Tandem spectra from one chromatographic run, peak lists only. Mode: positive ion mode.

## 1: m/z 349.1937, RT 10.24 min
133.110 | 64; 204.156 | 84; 226.951 | 71; 280.245 | 88; 281.252 | 70; 281.913 | 64; 306.273 | 66; 306.921 | 100; 347.124 | 50; 347.157 | 52; 347.280 | 71

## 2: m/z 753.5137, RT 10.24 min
147.995 | 18; 152.086 | 21; 158.962 | 26; 184.891 | 17; 209.085 | 27; 213.131 | 18; 226.950 | 42; 400.319 | 19; 404.791 | 16; 423.272 | 17; 526.790 | 18; 646.546 | 17; 673.500 | 16; 683.802 | 20; 693.359 | 17; 696.365 | 16; 708.422 | 16; 709.379 | 100; 709.495 | 33; 710.383 | 66; 710.509 | 20; 711.381 | 80; 711.561 | 19; 712.380 | 31; 715.368 | 16; 750.489 | 21; 751.474 | 34; 751.524 | 18

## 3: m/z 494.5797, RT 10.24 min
155.842 | 36; 158.960 | 100; 226.951 | 76; 232.134 | 39; 237.100 | 33; 271.312 | 29; 294.952 | 43; 312.325 | 32; 324.028 | 43; 357.272 | 32; 362.921 | 52; 410.154 | 38; 423.886 | 32; 424.329 | 38; 428.253 | 31; 429.180 | 32; 429.308 | 38; 447.765 | 31; 451.373 | 38; 454.996 | 35; 456.767 | 38; 461.796 | 31; 478.382 | 32; 487.831 | 41; 491.124 | 41; 491.289 | 72; 492.288 | 75; 492.557 | 28

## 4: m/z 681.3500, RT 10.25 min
158.965 | 59; 199.093 | 60; 205.056 | 69; 236.133 | 60; 241.042 | 54; 252.278 | 66; 265.962 | 83; 284.291 | 55; 344.127 | 60; 395.135 | 65; 405.295 | 58; 417.246 | 54; 493.261 | 70; 505.249 | 54; 522.239 | 75; 575.274 | 70; 594.318 | 100; 595.325 | 84; 609.345 | 61; 613.331 | 77; 614.333 | 70; 615.414 | 66; 635.290 | 57; 677.501 | 96; 678.397 | 54; 678.484 | 67; 679.495 | 61; 679.515 | 72

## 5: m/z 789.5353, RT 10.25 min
111.114 | 49; 133.082 | 56; 158.963 | 66; 193.131 | 49; 226.949 | 100; 232.984 | 53; 239.241 | 64; 243.939 | 59; 260.236 | 49; 284.294 | 54; 313.282 | 81; 315.189 | 74; 345.088 | 53; 357.046 | 49; 362.927 | 98; 430.917 | 58; 497.306 | 72; 505.124 | 66; 510.304 | 56; 511.361 | 48; 533.269 | 61; 609.440 | 49; 618.469 | 52; 654.786 | 52; 696.407 | 49; 706.506 | 52; 785.648 | 49; 787.071 | 69

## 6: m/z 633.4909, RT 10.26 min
105.070 | 14; 111.043 | 13; 122.095 | 16; 158.964 | 31; 158.993 | 16; 166.123 | 13; 200.150 | 13; 226.950 | 100; 252.879 | 14; 294.932 | 17; 309.094 | 14; 332.266 | 14; 359.865 | 13; 362.922 | 39; 379.187 | 22; 421.248 | 13; 430.848 | 22; 430.914 | 74; 469.238 | 13; 497.323 | 13; 561.289 | 17; 564.506 | 13; 569.304 | 13; 575.262 | 14; 600.863 | 13; 611.732 | 18; 614.516 | 14; 631.443 | 20

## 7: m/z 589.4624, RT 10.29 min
109.900 | 43; 133.096 | 44; 175.093 | 49; 183.063 | 55; 184.888 | 42; 199.166 | 54; 201.950 | 43; 216.922 | 47; 252.885 | 44; 268.859 | 42; 274.089 | 65; 297.041 | 48; 298.171 | 59; 320.865 | 51; 377.205 | 54; 388.847 | 43; 411.417 | 47; 501.348 | 44; 520.418 | 44; 523.207 | 52; 525.282 | 70; 573.397 | 76; 580.750 | 76; 586.404 | 42; 587.349 | 47; 587.425 | 100; 587.481 | 57; 587.535 | 54

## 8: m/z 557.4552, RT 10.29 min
152.990 | 39; 154.968 | 31; 158.965 | 32; 193.167 | 27; 207.068 | 30; 254.302 | 36; 256.178 | 30; 262.250 | 29; 263.906 | 30; 300.861 | 34; 314.266 | 27; 337.946 | 42; 352.896 | 100; 353.023 | 28; 378.892 | 27; 407.419 | 27; 424.907 | 24; 441.321 | 31; 460.826 | 32; 473.143 | 27; 509.558 | 28; 510.560 | 70; 526.425 | 31; 537.463 | 27; 554.428 | 37; 555.332 | 79; 555.388 | 24; 555.868 | 36

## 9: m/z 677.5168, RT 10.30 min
128.044 | 48; 129.983 | 48; 184.894 | 60; 226.951 | 52; 242.924 | 69; 259.203 | 52; 263.130 | 55; 269.963 | 57; 270.988 | 49; 289.072 | 51; 337.130 | 55; 365.253 | 54; 404.924 | 48; 406.942 | 49; 417.258 | 52; 430.918 | 89; 470.934 | 49; 522.246 | 48; 523.257 | 55; 523.289 | 54; 540.893 | 56; 613.432 | 48; 614.275 | 52; 639.361 | 48; 642.374 | 62; 644.656 | 57; 674.348 | 67; 675.308 | 100

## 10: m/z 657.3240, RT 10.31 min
184.895 | 98; 215.118 | 73; 226.957 | 67; 227.125 | 70; 265.957 | 61; 316.237 | 70; 321.197 | 64; 341.357 | 60; 389.255 | 72; 389.326 | 67; 403.187 | 61; 405.191 | 66; 421.877 | 63; 447.909 | 70; 472.792 | 60; 481.255 | 69; 520.438 | 58; 524.828 | 90; 529.390 | 69; 539.242 | 98; 575.257 | 85; 585.272 | 64; 588.270 | 79; 604.121 | 58; 611.392 | 58; 627.250 | 73; 651.739 | 61; 654.488 | 100

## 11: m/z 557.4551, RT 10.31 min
147.077 | 46; 188.095 | 49; 210.117 | 49; 220.096 | 49; 223.061 | 54; 226.951 | 68; 229.211 | 52; 230.110 | 58; 236.928 | 49; 251.116 | 50; 259.120 | 50; 265.291 | 61; 271.092 | 73; 283.969 | 61; 287.130 | 52; 287.990 | 50; 294.942 | 50; 314.234 | 50; 333.119 | 68; 356.929 | 51; 375.252 | 45; 499.246 | 45; 509.556 | 67; 513.374 | 48; 554.287 | 58; 555.279 | 74; 555.374 | 100; 555.468 | 58

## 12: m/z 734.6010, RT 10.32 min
107.089 | 7; 159.116 | 8; 226.949 | 28; 252.273 | 9; 254.302 | 7; 264.268 | 30; 272.255 | 13; 274.290 | 7; 282.280 | 39; 283.300 | 8; 300.285 | 22; 300.328 | 8; 301.302 | 12; 344.279 | 7; 362.926 | 8; 467.540 | 7; 498.904 | 8; 531.253 | 8; 536.505 | 13; 537.502 | 14; 554.509 | 28; 555.525 | 12; 571.511 | 8; 572.451 | 7; 572.521 | 100; 573.524 | 35; 574.530 | 10; 577.981 | 7

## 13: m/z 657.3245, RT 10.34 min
129.985 | 52; 158.973 | 57; 173.071 | 43; 209.042 | 41; 226.948 | 50; 227.951 | 48; 236.099 | 42; 249.912 | 49; 265.964 | 42; 313.162 | 45; 315.169 | 50; 321.261 | 43; 347.198 | 48; 389.219 | 43; 391.161 | 59; 534.529 | 48; 539.230 | 57; 539.422 | 41; 557.453 | 52; 587.088 | 43; 592.326 | 52; 592.806 | 43; 607.412 | 58; 626.433 | 52; 653.299 | 47; 654.484 | 100; 655.375 | 73; 655.484 | 43

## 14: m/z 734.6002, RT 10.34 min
188.098 | 10; 226.948 | 16; 253.271 | 8; 264.267 | 19; 270.283 | 7; 282.280 | 56; 283.284 | 13; 300.287 | 36; 324.017 | 8; 461.864 | 8; 468.802 | 8; 474.321 | 8; 518.487 | 11; 519.495 | 9; 531.978 | 8; 536.505 | 15; 538.502 | 7; 554.514 | 33; 555.526 | 12; 572.523 | 100; 573.526 | 42; 574.530 | 31; 574.583 | 11; 664.394 | 8; 666.417 | 8; 668.433 | 7; 696.545 | 9; 703.504 | 7

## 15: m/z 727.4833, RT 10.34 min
174.116 | 54; 184.889 | 48; 185.091 | 51; 185.150 | 48; 226.951 | 46; 227.179 | 50; 229.136 | 62; 271.226 | 45; 280.225 | 42; 320.861 | 92; 359.785 | 50; 368.795 | 58; 375.078 | 55; 441.295 | 58; 469.932 | 45; 493.548 | 46; 513.140 | 50; 592.813 | 65; 599.499 | 46; 615.251 | 42; 642.362 | 42; 657.361 | 100; 658.312 | 69; 658.360 | 48; 685.416 | 53; 722.871 | 46; 724.553 | 46; 725.502 | 47

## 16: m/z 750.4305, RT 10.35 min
129.987 | 7; 230.041 | 8; 270.975 | 6; 280.191 | 7; 329.854 | 6; 362.924 | 6; 379.206 | 6; 430.992 | 6; 466.848 | 8; 498.824 | 6; 545.447 | 7; 621.487 | 11; 623.244 | 7; 623.324 | 7; 693.328 | 7; 695.364 | 9; 696.351 | 6; 697.347 | 6; 709.377 | 100; 710.383 | 41; 711.377 | 69; 712.381 | 27; 713.382 | 8; 746.503 | 7; 747.406 | 6; 747.547 | 8; 747.846 | 12; 748.857 | 9

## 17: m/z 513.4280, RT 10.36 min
115.112 | 29; 144.941 | 25; 177.108 | 43; 184.891 | 24; 200.950 | 25; 226.946 | 68; 244.798 | 34; 262.917 | 33; 320.866 | 33; 327.203 | 30; 328.215 | 29; 356.298 | 29; 374.801 | 30; 406.783 | 32; 417.746 | 36; 428.195 | 25; 429.370 | 36; 441.759 | 36; 465.095 | 36; 471.797 | 31; 483.274 | 36; 493.566 | 29; 503.823 | 27; 508.601 | 28; 510.341 | 100; 510.573 | 46; 511.352 | 74; 511.577 | 32

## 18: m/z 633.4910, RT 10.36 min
144.080 | 46; 163.112 | 32; 186.091 | 38; 201.131 | 29; 226.951 | 79; 244.117 | 52; 300.274 | 27; 362.926 | 62; 398.278 | 31; 421.231 | 29; 430.912 | 93; 453.210 | 31; 460.266 | 29; 489.478 | 35; 498.904 | 35; 499.282 | 29; 519.235 | 39; 561.284 | 100; 562.282 | 29; 563.168 | 31; 563.310 | 35; 566.512 | 28; 569.316 | 39; 589.298 | 32; 607.298 | 31; 613.771 | 29; 631.392 | 32; 631.484 | 32

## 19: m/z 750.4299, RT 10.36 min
145.087 | 7; 159.061 | 8; 185.007 | 8; 294.942 | 8; 342.295 | 7; 344.955 | 8; 362.918 | 8; 419.342 | 8; 447.892 | 8; 459.131 | 8; 526.950 | 8; 550.857 | 8; 566.886 | 7; 620.486 | 19; 653.312 | 9; 678.504 | 8; 693.349 | 12; 695.359 | 10; 709.379 | 100; 710.385 | 43; 711.376 | 40; 712.382 | 24; 713.371 | 15; 737.591 | 9; 746.558 | 7; 746.856 | 9; 747.566 | 7; 747.863 | 12

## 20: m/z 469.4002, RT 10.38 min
131.072 | 38; 197.972 | 38; 211.056 | 46; 215.254 | 36; 249.136 | 34; 265.962 | 100; 266.963 | 52; 279.053 | 33; 381.803 | 35; 404.915 | 34; 427.287 | 38; 427.323 | 38; 433.433 | 27; 451.449 | 27; 454.678 | 40; 456.062 | 32; 466.397 | 31; 466.536 | 71; 467.110 | 33; 467.339 | 68; 467.548 | 53; 467.816 | 37

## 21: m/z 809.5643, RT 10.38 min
217.095 | 26; 226.950 | 36; 265.962 | 28; 269.074 | 27; 301.094 | 39; 313.099 | 28; 315.145 | 32; 362.922 | 66; 373.109 | 37; 375.117 | 33; 497.311 | 40; 498.314 | 42; 537.914 | 27; 569.323 | 53; 616.758 | 27; 636.069 | 26; 644.494 | 26; 654.491 | 27; 692.359 | 28; 693.477 | 29; 710.435 | 27; 721.451 | 100; 722.451 | 64; 723.454 | 27; 723.494 | 26; 791.536 | 32; 807.513 | 56; 807.616 | 28

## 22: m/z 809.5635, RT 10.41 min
160.127 | 27; 193.118 | 28; 202.055 | 27; 269.104 | 30; 313.262 | 42; 329.126 | 30; 371.165 | 41; 425.223 | 35; 467.222 | 29; 483.756 | 27; 497.310 | 50; 547.397 | 30; 569.325 | 89; 583.348 | 38; 597.356 | 29; 605.908 | 35; 611.386 | 38; 625.383 | 30; 639.409 | 40; 664.462 | 28; 679.450 | 46; 680.468 | 69; 693.452 | 36; 721.446 | 100; 722.451 | 84; 791.533 | 45; 792.550 | 29; 806.608 | 29

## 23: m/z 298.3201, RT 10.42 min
145.054 | 100; 183.136 | 66; 184.886 | 83; 252.869 | 75; 277.029 | 75; 282.177 | 77

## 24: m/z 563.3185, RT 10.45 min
226.950 | 89; 362.927 | 53; 392.943 | 20; 405.199 | 21; 420.228 | 18; 430.912 | 54; 433.197 | 18; 433.238 | 25; 435.250 | 34; 436.252 | 17; 441.320 | 26; 447.217 | 36; 448.217 | 37; 461.231 | 44; 462.236 | 19; 489.260 | 26; 493.880 | 19; 506.252 | 18; 507.274 | 30; 517.251 | 20; 535.273 | 63; 535.304 | 100; 536.306 | 21; 548.273 | 25; 559.815 | 19; 560.470 | 18; 561.275 | 31; 561.396 | 51

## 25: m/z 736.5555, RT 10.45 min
103.042 | 54; 158.963 | 60; 168.080 | 57; 189.090 | 52; 226.951 | 87; 228.957 | 62; 256.930 | 50; 265.956 | 51; 287.238 | 52; 338.956 | 57; 364.934 | 47; 430.907 | 100; 430.938 | 49; 464.216 | 46; 482.321 | 66; 538.355 | 46; 571.364 | 50; 596.461 | 54; 599.439 | 46; 602.200 | 44; 602.430 | 46; 668.531 | 52; 698.599 | 48; 716.433 | 44; 733.521 | 52; 733.834 | 44; 734.523 | 82; 734.592 | 77

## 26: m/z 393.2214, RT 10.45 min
127.037 | 85; 138.973 | 69; 149.021 | 100; 158.968 | 87; 233.227 | 75; 255.213 | 66; 265.732 | 80; 286.311 | 84; 307.225 | 85; 391.205 | 51

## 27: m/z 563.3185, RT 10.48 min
158.963 | 20; 226.951 | 100; 294.937 | 23; 362.925 | 88; 382.184 | 25; 430.915 | 69; 433.203 | 45; 433.244 | 21; 434.239 | 43; 435.252 | 54; 437.255 | 18; 447.213 | 66; 448.218 | 19; 461.231 | 28; 462.235 | 20; 489.261 | 20; 506.233 | 20; 507.288 | 20; 517.266 | 33; 529.823 | 26; 534.264 | 40; 535.278 | 40; 535.302 | 93; 536.309 | 34; 546.499 | 22; 547.321 | 21; 561.327 | 25; 561.392 | 37

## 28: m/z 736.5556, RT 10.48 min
158.958 | 39; 191.145 | 33; 204.046 | 30; 226.952 | 100; 259.011 | 33; 264.944 | 36; 311.242 | 31; 332.832 | 38; 353.213 | 38; 362.931 | 51; 377.858 | 33; 401.940 | 56; 430.914 | 30; 453.376 | 32; 464.332 | 38; 469.966 | 30; 482.312 | 45; 533.858 | 30; 556.465 | 30; 566.890 | 36; 574.474 | 37; 588.270 | 37; 599.464 | 31; 732.413 | 30; 733.452 | 48; 733.534 | 45; 734.529 | 33; 734.574 | 51

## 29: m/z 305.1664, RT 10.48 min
109.063 | 67; 232.984 | 49; 258.137 | 45; 303.105 | 100; 303.135 | 43; 303.192 | 49

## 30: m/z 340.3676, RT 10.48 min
159.910 | 100

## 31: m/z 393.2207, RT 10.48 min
135.117 | 57; 149.016 | 68; 190.046 | 56; 203.075 | 68; 203.112 | 87; 226.947 | 100; 254.854 | 51; 285.070 | 49; 331.110 | 57; 369.763 | 49; 376.185 | 48; 390.170 | 53; 390.261 | 38; 391.194 | 48; 391.248 | 45

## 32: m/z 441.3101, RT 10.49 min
145.049 | 27; 169.000 | 35; 177.116 | 26; 235.118 | 45; 238.905 | 29; 259.232 | 35; 263.011 | 34; 275.105 | 35; 291.225 | 28; 295.185 | 29; 306.888 | 63; 306.914 | 31; 315.160 | 35; 329.085 | 28; 359.182 | 26; 363.324 | 27; 371.261 | 26; 374.828 | 26; 407.217 | 34; 435.221 | 32; 438.239 | 100; 438.499 | 28; 439.203 | 36; 439.247 | 47; 439.320 | 26; 439.378 | 42; 439.497 | 27; 439.766 | 31

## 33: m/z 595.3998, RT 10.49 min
115.056 | 46; 127.075 | 49; 156.068 | 47; 158.968 | 55; 173.083 | 69; 175.957 | 44; 200.102 | 43; 226.953 | 66; 286.971 | 44; 294.949 | 46; 295.188 | 47; 299.257 | 48; 314.259 | 45; 362.922 | 46; 383.204 | 50; 389.844 | 51; 392.781 | 49; 489.199 | 43; 491.208 | 42; 504.245 | 54; 509.286 | 60; 522.310 | 42; 549.312 | 41; 573.373 | 41; 592.457 | 50; 592.574 | 43; 593.276 | 100; 593.389 | 63

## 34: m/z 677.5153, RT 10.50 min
128.034 | 59; 173.076 | 51; 200.094 | 60; 218.084 | 52; 226.956 | 56; 247.195 | 52; 273.141 | 63; 273.928 | 60; 277.086 | 59; 321.868 | 53; 335.255 | 55; 354.033 | 61; 375.082 | 53; 388.313 | 56; 401.933 | 100; 405.913 | 57; 522.243 | 53; 537.234 | 55; 537.506 | 79; 540.888 | 68; 566.896 | 53; 582.982 | 62; 610.524 | 85; 614.013 | 59; 615.656 | 62; 661.454 | 52; 664.539 | 57; 673.550 | 85

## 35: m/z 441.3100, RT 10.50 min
154.093 | 85; 179.145 | 68; 213.116 | 58; 226.958 | 63; 233.069 | 85; 271.109 | 60; 315.150 | 100; 346.872 | 54; 371.160 | 66; 403.347 | 71; 404.735 | 68; 408.889 | 68; 428.195 | 57; 437.482 | 82; 438.238 | 65; 438.382 | 54; 438.507 | 82; 439.182 | 54; 439.224 | 42; 439.336 | 62

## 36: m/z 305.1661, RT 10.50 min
48.008 | 37; 111.015 | 25; 145.997 | 30; 149.024 | 28; 174.072 | 27; 227.086 | 31; 273.006 | 31; 303.110 | 56; 303.136 | 100

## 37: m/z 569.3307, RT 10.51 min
158.969 | 15; 159.960 | 12; 165.093 | 14; 226.951 | 100; 227.068 | 13; 229.148 | 17; 229.190 | 14; 231.086 | 14; 262.256 | 13; 335.262 | 15; 362.922 | 48; 363.929 | 21; 386.206 | 13; 409.215 | 13; 430.915 | 35; 441.287 | 14; 441.327 | 18; 459.332 | 13; 498.198 | 16; 504.320 | 13; 530.509 | 13; 534.842 | 13; 538.290 | 15; 543.975 | 15; 565.977 | 12; 566.622 | 13; 567.443 | 33; 567.611 | 13

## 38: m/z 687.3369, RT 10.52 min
226.955 | 23; 271.074 | 21; 483.221 | 27; 509.191 | 39; 514.235 | 15; 527.203 | 83; 528.211 | 40; 529.208 | 22; 540.208 | 18; 541.212 | 37; 542.227 | 63; 543.227 | 18; 550.305 | 15; 599.252 | 22; 601.262 | 15; 611.261 | 22; 628.243 | 16; 642.278 | 100; 643.283 | 71; 644.294 | 59; 645.289 | 19; 656.294 | 19; 675.977 | 17; 683.436 | 49; 684.431 | 59; 684.560 | 15; 685.437 | 60; 685.590 | 22

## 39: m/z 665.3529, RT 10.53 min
158.965 | 11; 193.129 | 11; 222.180 | 10; 226.946 | 25; 249.976 | 11; 276.155 | 12; 362.933 | 17; 458.803 | 12; 461.309 | 12; 473.235 | 17; 478.247 | 11; 497.269 | 11; 503.244 | 32; 531.238 | 15; 531.277 | 11; 549.285 | 25; 559.269 | 100; 560.270 | 53; 577.289 | 14; 582.295 | 11; 587.266 | 32; 588.263 | 21; 600.058 | 12; 605.301 | 10; 619.289 | 27; 620.295 | 22; 663.454 | 41; 663.779 | 11

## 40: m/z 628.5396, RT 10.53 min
47.969 | 46; 122.097 | 94; 122.145 | 47; 130.160 | 51; 139.072 | 62; 165.097 | 48; 165.136 | 46; 168.822 | 46; 214.146 | 43; 217.030 | 47; 227.152 | 46; 245.234 | 61; 246.283 | 48; 252.879 | 54; 258.188 | 50; 302.222 | 49; 317.190 | 43; 353.891 | 47; 359.248 | 87; 360.254 | 50; 485.340 | 100; 489.494 | 53; 492.227 | 60; 501.321 | 44; 507.336 | 94; 624.547 | 47; 625.806 | 44; 625.906 | 46

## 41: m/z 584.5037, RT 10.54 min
121.063 | 44; 127.037 | 41; 133.096 | 48; 186.091 | 40; 204.105 | 39; 242.921 | 39; 245.107 | 39; 254.880 | 40; 294.949 | 42; 315.185 | 47; 316.175 | 76; 337.152 | 45; 345.265 | 39; 362.925 | 47; 380.987 | 39; 405.216 | 39; 408.946 | 46; 441.317 | 100; 520.274 | 40; 528.331 | 41; 548.450 | 52; 554.891 | 72; 565.220 | 42; 567.370 | 41; 581.325 | 40; 581.371 | 53; 581.628 | 43; 582.396 | 44

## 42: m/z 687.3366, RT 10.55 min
483.213 | 12; 484.220 | 13; 509.193 | 23; 510.199 | 26; 527.204 | 100; 528.211 | 25; 541.218 | 29; 542.224 | 98; 543.230 | 38; 549.278 | 12; 556.238 | 11; 559.267 | 16; 581.247 | 11; 583.263 | 12; 587.269 | 19; 599.250 | 16; 600.264 | 12; 619.289 | 28; 619.405 | 12; 641.274 | 35; 642.280 | 71; 643.284 | 60; 644.290 | 38; 645.292 | 24; 683.435 | 31; 684.436 | 23; 685.442 | 25; 685.558 | 12

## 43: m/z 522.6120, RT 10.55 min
108.091 | 62; 118.077 | 50; 182.894 | 60; 184.886 | 47; 185.893 | 73; 200.094 | 47; 212.106 | 68; 226.109 | 53; 226.960 | 60; 242.063 | 50; 245.091 | 49; 249.073 | 55; 253.072 | 56; 320.868 | 69; 327.207 | 58; 360.197 | 62; 370.199 | 56; 388.846 | 49; 427.446 | 50; 437.245 | 56; 441.294 | 100; 441.358 | 54; 450.803 | 49; 457.381 | 55; 485.782 | 54; 496.236 | 49; 519.326 | 65; 520.579 | 55

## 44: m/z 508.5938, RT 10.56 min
171.064 | 31; 172.169 | 17; 226.952 | 16; 236.999 | 19; 238.908 | 16; 239.127 | 17; 250.256 | 21; 256.261 | 40; 285.298 | 17; 304.971 | 22; 306.886 | 44; 308.887 | 17; 316.797 | 16; 371.149 | 19; 371.222 | 18; 422.224 | 18; 438.240 | 16; 441.294 | 100; 442.297 | 30; 443.275 | 18; 451.792 | 16; 466.207 | 18; 467.450 | 17; 505.236 | 19; 505.330 | 30; 505.438 | 17; 506.203 | 17; 506.239 | 19

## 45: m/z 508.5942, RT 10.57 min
145.099 | 28; 155.071 | 29; 157.071 | 32; 158.960 | 32; 207.150 | 30; 217.086 | 33; 219.123 | 30; 227.134 | 34; 242.292 | 38; 243.116 | 28; 244.120 | 28; 245.100 | 38; 251.119 | 31; 268.908 | 30; 270.312 | 52; 286.014 | 33; 306.904 | 30; 308.884 | 28; 311.217 | 34; 320.388 | 35; 374.884 | 32; 406.021 | 35; 438.238 | 34; 439.253 | 29; 441.296 | 100; 442.301 | 54; 460.227 | 30; 506.323 | 34

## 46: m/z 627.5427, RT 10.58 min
122.100 | 47; 128.950 | 47; 154.102 | 49; 158.964 | 37; 163.112 | 42; 164.105 | 38; 171.089 | 43; 200.131 | 92; 213.139 | 77; 226.949 | 56; 232.131 | 42; 240.291 | 46; 247.136 | 47; 266.173 | 38; 304.204 | 46; 359.225 | 40; 359.251 | 100; 360.247 | 69; 361.236 | 39; 361.266 | 55; 424.911 | 46; 441.296 | 39; 485.348 | 91; 555.777 | 38; 587.256 | 43; 611.481 | 100; 623.502 | 40; 624.511 | 48

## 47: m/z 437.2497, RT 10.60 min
184.889 | 100; 214.114 | 51; 288.916 | 58; 315.166 | 53; 320.858 | 47; 330.400 | 57; 351.383 | 55; 375.190 | 51; 391.165 | 58; 421.831 | 74; 434.208 | 61; 434.272 | 49; 434.768 | 52; 435.157 | 53; 435.209 | 92; 435.343 | 35; 435.702 | 49

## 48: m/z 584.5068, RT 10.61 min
111.040 | 23; 177.116 | 22; 193.120 | 24; 199.090 | 18; 209.117 | 21; 226.954 | 17; 235.127 | 24; 249.129 | 23; 309.881 | 19; 311.003 | 19; 311.927 | 19; 327.203 | 17; 401.945 | 18; 423.333 | 19; 431.202 | 18; 441.320 | 100; 442.322 | 38; 449.848 | 23; 469.932 | 18; 507.399 | 19; 522.314 | 26; 539.375 | 18; 551.331 | 23; 568.461 | 39; 581.451 | 23; 581.634 | 25; 582.446 | 19; 582.912 | 20

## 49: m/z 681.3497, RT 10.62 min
305.869 | 6; 447.896 | 6; 480.245 | 8; 487.233 | 5; 491.201 | 8; 503.244 | 43; 504.249 | 12; 505.245 | 7; 519.268 | 7; 549.283 | 38; 551.281 | 7; 565.269 | 7; 575.265 | 15; 577.273 | 7; 591.254 | 7; 593.272 | 100; 594.277 | 34; 595.290 | 12; 607.289 | 12; 608.291 | 8; 622.320 | 6; 635.286 | 21; 636.312 | 7; 677.495 | 48; 678.378 | 7; 678.495 | 63; 678.662 | 6; 679.492 | 22

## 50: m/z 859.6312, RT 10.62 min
226.954 | 3; 315.219 | 2; 316.174 | 2; 386.410 | 2; 438.502 | 5; 441.297 | 100; 442.300 | 38; 443.303 | 9; 444.101 | 2; 444.297 | 3; 483.331 | 3

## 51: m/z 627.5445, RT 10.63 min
121.063 | 41; 133.094 | 26; 158.960 | 44; 200.099 | 26; 200.132 | 100; 200.164 | 27; 247.211 | 26; 250.876 | 26; 254.207 | 32; 255.186 | 49; 256.194 | 34; 257.201 | 48; 260.156 | 28; 301.292 | 33; 315.187 | 31; 336.933 | 26; 355.067 | 30; 359.197 | 39; 359.249 | 74; 421.897 | 28; 422.891 | 27; 485.345 | 46; 588.502 | 30; 600.458 | 31; 611.497 | 42; 624.376 | 34; 625.386 | 39; 625.511 | 40

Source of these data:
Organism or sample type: Cyanobacteria
Mass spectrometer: maXis
Preparation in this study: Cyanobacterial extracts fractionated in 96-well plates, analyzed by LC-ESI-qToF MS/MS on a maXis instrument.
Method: LC-ESI-qToF MS/MS, maXis
Data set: Cyanobacteria
